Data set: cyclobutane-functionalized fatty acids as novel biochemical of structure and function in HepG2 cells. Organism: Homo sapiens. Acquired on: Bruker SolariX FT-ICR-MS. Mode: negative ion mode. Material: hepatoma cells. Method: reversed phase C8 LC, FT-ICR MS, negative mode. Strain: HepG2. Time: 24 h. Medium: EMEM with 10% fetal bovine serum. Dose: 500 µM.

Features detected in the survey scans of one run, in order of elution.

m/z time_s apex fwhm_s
752.517 1648 1.3e5 15
779.533 1648 1.1e5 10
846.470 1648 9.4e4 7
675.483 1648 9.3e4 10
1020.760 1649 1.5e5 7
776.554 1649 1.0e5 11
777.547 1650 1.0e5 13
267.530 1650 6.9e4 20
967.730 1652 1.5e5 20
905.718 1652 9.3e4 8
297.256 1652 7.2e4 6
1058.796 1654 1.1e5 4
1055.776 1655 1.3e5 7
720.635 1655 9.8e4 6
776.497 1655 9.5e4 17
935.729 1656 1.1e5 15
714.492 1656 7.1e4 7
306.935 1658 8.8e4 38
1059.807 1658 1.1e5 16
818.569 1658 1.0e5 5
231.553 1658 6.8e4 5
804.539 1659 1.6e5 25
1047.788 1659 1.3e5 11
777.510 1659 1.1e5 12
981.098 1659 1.1e5 18
315.273 1659 9.6e4 12
827.082 1660 1.5e5 54
719.495 1660 1.4e5 20
789.528 1661 7.8e4 6
1677.235 1662 1.4e5 6
1055.775 1662 1.2e5 12
782.550 1663 1.3e5 4
669.058 1663 7.1e4 6
770.569 1664 1.1e5 9
1592.197 1665 9.8e4 6
981.722 1666 1.3e5 12
740.506 1666 1.2e5 7
744.496 1666 8.8e4 10
929.693 1667 1.2e5 4
931.731 1667 1.1e5 9
773.561 1667 9.1e4 9
812.521 1667 1.6e5 13
744.575 1667 1.0e5 15
1476.029 1668 1.5e5 13
1618.225 1668 1.2e5 11
256.866 1668 8.2e4 13
907.734 1669 1.4e5 23
781.515 1669 1.0e5 18
959.763 1670 1.7e5 13
359.265 1670 1.3e5 21
143.715 1670 1.1e5 22
372.273 1670 7.9e4 6
1047.835 1671 1.5e5 7
752.541 1671 1.2e5 21
764.505 1671 1.0e5 4
905.719 1671 1.0e5 13
920.711 1671 1.0e5 11
372.285 1672 9.4e4 22
1477.034 1673 1.3e5 13
1567.197 1673 1.3e5 19
797.570 1673 1.3e5 7
744.502 1673 1.2e5 21
719.560 1673 1.2e5 23
745.511 1673 1.1e5 8
857.650 1673 1.1e5 8
359.779 1673 1.0e5 25
1367.042 1674 1.2e5 13
778.549 1674 8.7e4 11
919.707 1675 1.7e5 19
919.759 1675 1.5e5 20
306.600 1675 1.4e5 36
1672.257 1675 1.1e5 7
787.510 1675 8.0e4 6
718.464 1676 1.0e5 14
1366.037 1678 1.5e5 21
1680.249 1678 1.4e5 22
1024.793 1678 1.4e5 5
1673.274 1678 1.4e5 9
718.564 1678 1.3e5 4
1646.253 1680 1.7e5 18
797.569 1680 1.1e5 5
965.753 1680 8.9e4 6
1596.226 1681 1.7e5 13
1143.762 1681 1.5e5 11
1368.051 1681 1.4e5 22
1396.282 1681 1.4e5 4
776.507 1681 1.3e5 17
1049.802 1681 1.2e5 13
949.741 1681 1.2e5 8
740.506 1681 9.1e4 9
316.614 1681 8.0e4 8
945.774 1682 1.7e5 34
307.272 1682 1.5e5 25
1679.247 1682 1.2e5 13
473.908 1682 1.1e5 8
973.732 1682 9.2e4 8
922.726 1683 1.0e5 7
945.720 1684 1.6e5 22
934.752 1684 1.5e5 11
323.946 1684 7.8e4 13
